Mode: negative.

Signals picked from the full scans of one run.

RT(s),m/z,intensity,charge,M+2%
815,118.020,5.1e0,-,-
815,102.945,2.1e1,-,-
815,755.456,1.5e1,-,-
815,112.989,1.1e1,-,-
816,184.865,5.1e0,-,-
816,486.283,2.7e1,-,-
816,134.897,2.1e1,-,-
816,102.953,1.5e1,-,-
816,113.928,1.3e1,-,-
816,206.974,9.1e0,-,-
816,299.796,6.1e0,-,-
816,129.939,5.1e0,-,-
817,137.012,2.6e1,-,-
817,101.941,1.6e1,-,-
818,118.932,1.5e1,-,-
818,274.800,8.1e0,-,-
819,112.986,1.2e1,-,-
819,189.867,1.7e1,-,-
820,713.198,1.1e1,-,-
821,118.937,1.5e1,-,-
822,146.944,1.1e1,-,-
822,145.931,1.2e1,-,-
822,642.442,9.7e0,-,-
822,321.227,8.1e0,-,-
822,670.515,5.1e0,-,-
824,125.931,3.5e1,-,-
824,174.868,2.6e1,-,-
824,705.453,1.5e1,-,-
824,429.808,1.3e1,-,-
824,169.885,5.1e0,-,-
824,200.859,2.9e1,-,-
824,173.872,1.2e1,-,-
824,184.871,9.1e0,-,-
824,136.897,8.7e0,-,-
826,199.856,3.4e1,-,-
826,134.900,2.4e1,-,-
826,112.990,2.1e1,-,-
826,743.479,1.9e1,-,-
826,189.858,7.1e0,-,-
826,110.947,5.1e0,-,-
827,101.936,3.2e1,-,-
828,742.483,4.4e1,-,-
828,174.867,2.3e1,-,-
828,154.940,6.1e0,-,-
828,118.931,1.8e1,-,-
829,272.795,2.2e1,-,-
829,137.014,1.5e1,-,-
829,146.940,9.8e0,-,-
829,274.803,8.1e0,-,-
830,112.986,1.9e1,-,-
830,200.859,2.8e1,-,-
830,743.493,1.5e1,-,-
831,841.422,1.1e1,-,-
831,485.288,4.3e1,-,-
831,102.945,2.1e1,-,-
833,172.869,1.1e1,-,-
834,742.471,4.1e1,-,-
834,174.872,3.0e1,-,-
834,837.458,1.2e1,-,-
834,142.946,8.9e0,-,-
834,141.927,6.1e0,-,-
835,176.869,1.2e1,-,-
835,101.927,1.1e1,-,-
837,126.934,1.1e1,-,-
837,743.529,8.1e0,-,-
837,127.929,1.0e1,-,-
837,104.935,5.1e0,-,-
837,642.413,5.1e0,-,-
838,101.937,2.1e1,-,-
838,113.930,1.7e1,-,-
838,707.472,2.6e1,-,-
839,755.450,1.8e1,-,-
839,742.478,3.7e1,-,-
839,137.014,2.2e1,-,-
839,102.933,1.1e1,-,-
840,199.856,3.4e1,-,-
840,174.867,2.4e1,-,-
841,114.936,2.3e1,-,-
841,223.032,1.4e1,-,-
841,469.216,7.1e0,-,-
842,112.986,1.6e1,-,-
843,176.862,1.2e1,-,-
843,137.010,2.3e1,-,-
843,134.899,2.2e1,-,-
843,325.190,2.0e1,-,-
843,102.937,1.6e1,-,-
844,125.932,3.3e1,-,-
845,216.856,2.0e1,-,-
845,272.801,1.2e1,-,-
845,713.172,1.2e1,-,-
845,418.802,6.1e0,-,-
846,144.925,4.1e1,-,-
846,270.869,1.2e1,-,-
847,172.864,1.6e1,-,-
847,118.927,1.3e1,-,-
848,192.933,5.1e0,-,-
848,146.931,5.1e0,-,-
849,125.932,3.8e1,-,-
849,112.988,1.8e1,-,-
849,705.467,1.6e1,-,-
